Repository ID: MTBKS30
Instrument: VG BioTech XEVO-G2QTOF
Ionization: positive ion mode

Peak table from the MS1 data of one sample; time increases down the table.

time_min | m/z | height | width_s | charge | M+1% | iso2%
5.92 | 441.302 | 9.0e2 | 2 | 1 | 39 | -
5.92 | 532.327 | 1.1e3 | 2 | 1 | 23 | -
5.92 | 309.183 | 6.2e2 | 3 | - | - | -
5.92 | 1055.500 | 7.5e2 | 1 | - | - | -
5.92 | 973.524 | 6.2e2 | 2 | 1 | 48 | -
5.92 | 1073.542 | 5.9e2 | 1 | - | - | -
5.92 | 550.215 | 5.3e2 | 2 | - | - | -
5.93 | 301.179 | 1.7e3 | 4 | 1 | 18 | -
5.93 | 532.323 | 8.5e2 | 3 | - | - | -
5.93 | 485.246 | 5.1e2 | 1 | - | - | -
5.93 | 1009.547 | 5.8e2 | 1 | - | - | -
5.93 | 327.195 | 9.1e2 | 3 | - | - | -
5.93 | 602.266 | 5.7e2 | 2 | - | - | -
5.93 | 1054.473 | 6.8e2 | 1 | 1 | 86 | -
5.95 | 435.256 | 6.1e2 | 1 | - | - | -
5.95 | 467.236 | 1.2e3 | 1 | - | - | -
5.95 | 532.329 | 6.0e2 | 1 | - | - | -
5.96 | 453.260 | 1.2e3 | 6 | 1 | 34 | -
5.96 | 1053.494 | 7.6e2 | 1 | - | - | -
5.96 | 279.232 | 6.7e2 | 3 | - | - | -
5.96 | 285.183 | 5.4e2 | 1 | - | - | -
5.96 | 574.280 | 6.2e2 | 1 | - | - | -
5.97 | 267.177 | 6.5e2 | 1 | - | - | -
5.97 | 452.249 | 6.4e2 | 1 | - | - | -
5.97 | 1169.477 | 6.5e2 | 1 | - | - | -
5.97 | 267.173 | 5.8e2 | 4 | - | - | -
5.97 | 530.312 | 1.4e3 | 2 | - | - | -
5.97 | 423.290 | 7.1e2 | 1 | - | - | -
5.97 | 203.180 | 6.0e2 | 2 | - | - | -
5.98 | 504.294 | 6.9e2 | 3 | - | - | -
5.98 | 503.272 | 6.4e2 | 2 | - | - | -
5.98 | 435.241 | 5.3e2 | 1 | - | - | -
5.98 | 502.279 | 1.3e3 | 2 | 1 | 47 | -
5.98 | 442.301 | 6.6e2 | 1 | - | - | -
5.98 | 452.243 | 6.2e2 | 1 | - | - | -
5.99 | 423.287 | 1.1e3 | 1 | 1 | 37 | 11
5.99 | 203.179 | 5.7e2 | 1 | - | - | -
5.99 | 111.019 | 1.1e3 | 2 | - | - | -
5.99 | 201.163 | 6.3e2 | 5 | - | - | -
6.00 | 158.003 | 5.3e2 | 1 | - | - | -
6.00 | 459.309 | 9.7e2 | 2 | - | - | -
6.00 | 439.290 | 6.1e2 | 1 | - | - | -
6.00 | 439.282 | 7.4e2 | 4 | - | - | -
6.00 | 405.278 | 6.1e2 | 3 | - | - | -
6.00 | 293.208 | 5.5e2 | 1 | - | - | -
6.00 | 1008.536 | 5.9e2 | 1 | - | - | -
6.01 | 707.357 | 5.8e2 | 2 | 1 | 23 | -
6.01 | 423.284 | 7.6e2 | 1 | - | - | -
6.01 | 532.229 | 5.1e2 | 0 | - | - | -
6.01 | 1087.489 | 1.1e3 | 2 | - | - | -
6.02 | 488.270 | 5.1e2 | 1 | - | - | -
6.02 | 291.601 | 1.0e3 | 2 | - | - | -
6.02 | 989.516 | 8.9e2 | 4 | - | - | -
6.02 | 549.324 | 1.2e3 | 2 | 1 | 28 | -
6.02 | 1027.492 | 5.2e2 | 1 | - | - | -
6.03 | 263.141 | 9.2e2 | 3 | - | - | -
6.03 | 301.169 | 5.6e2 | 1 | - | - | -
6.03 | 432.229 | 5.5e2 | 2 | - | - | -
6.03 | 255.138 | 1.1e3 | 3 | - | - | -
6.03 | 783.857 | 5.2e2 | 1 | - | - | -
6.03 | 1125.492 | 5.7e2 | 1 | 1 | 52 | -
6.03 | 782.351 | 1.3e3 | 3 | 2 | 84 | -
6.03 | 1009.518 | 9.1e2 | 1 | - | - | -
6.03 | 783.344 | 8.6e2 | 1 | - | - | -
6.03 | 1088.495 | 6.0e2 | 2 | - | - | -
6.04 | 531.224 | 1.0e3 | 2 | 2 | 52 | -
6.04 | 1033.478 | 7.8e2 | 2 | 2 | 76 | -
6.04 | 988.509 | 1.5e3 | 2 | - | - | -
6.04 | 1050.575 | 7.6e2 | 2 | - | - | -
6.04 | 781.353 | 6.0e2 | 2 | - | - | -
6.04 | 488.273 | 5.8e2 | 1 | - | - | -
6.04 | 291.606 | 1.1e3 | 2 | - | - | -
6.04 | 521.292 | 7.8e2 | 5 | - | - | -
6.04 | 431.220 | 1.7e3 | 4 | - | - | -
6.04 | 989.499 | 5.1e2 | 2 | - | - | -
6.04 | 217.122 | 6.9e2 | 3 | - | - | -
6.04 | 274.627 | 5.8e2 | 4 | - | - | -
6.04 | 1034.986 | 5.1e2 | 2 | - | - | -
6.04 | 542.213 | 6.0e2 | 1 | - | - | -
6.04 | 1125.515 | 5.7e2 | 1 | - | - | -
6.04 | 1045.497 | 5.7e2 | 2 | - | - | -
6.05 | 253.158 | 5.4e2 | 1 | - | - | -
6.05 | 1009.552 | 7.0e2 | 2 | - | - | -
6.05 | 1027.476 | 5.8e2 | 2 | - | - | -
6.05 | 1009.520 | 6.0e2 | 1 | - | - | -
6.06 | 133.100 | 6.9e2 | 3 | - | - | -
6.06 | 546.303 | 5.8e2 | 5 | 1 | 49 | -
6.06 | 451.238 | 5.7e2 | 2 | - | - | -
6.06 | 468.245 | 1.1e3 | 1 | - | - | -
6.06 | 987.529 | 7.3e2 | 1 | - | - | -
6.06 | 542.222 | 7.0e2 | 2 | 1 | 56 | -
6.06 | 1027.489 | 5.4e2 | 1 | - | - | -
6.07 | 291.603 | 8.5e2 | 2 | 2 | 51 | -
6.07 | 193.122 | 1.4e3 | 3 | - | - | -
6.07 | 469.260 | 5.2e2 | 1 | - | - | -
6.07 | 151.111 | 7.3e2 | 2 | - | - | -
6.08 | 451.241 | 7.8e2 | 2 | 1 | 21 | -
6.08 | 487.276 | 6.1e2 | 1 | - | - | -
6.09 | 469.241 | 5.6e2 | 2 | - | - | -
6.09 | 543.273 | 8.6e2 | 3 | 1 | 32 | -
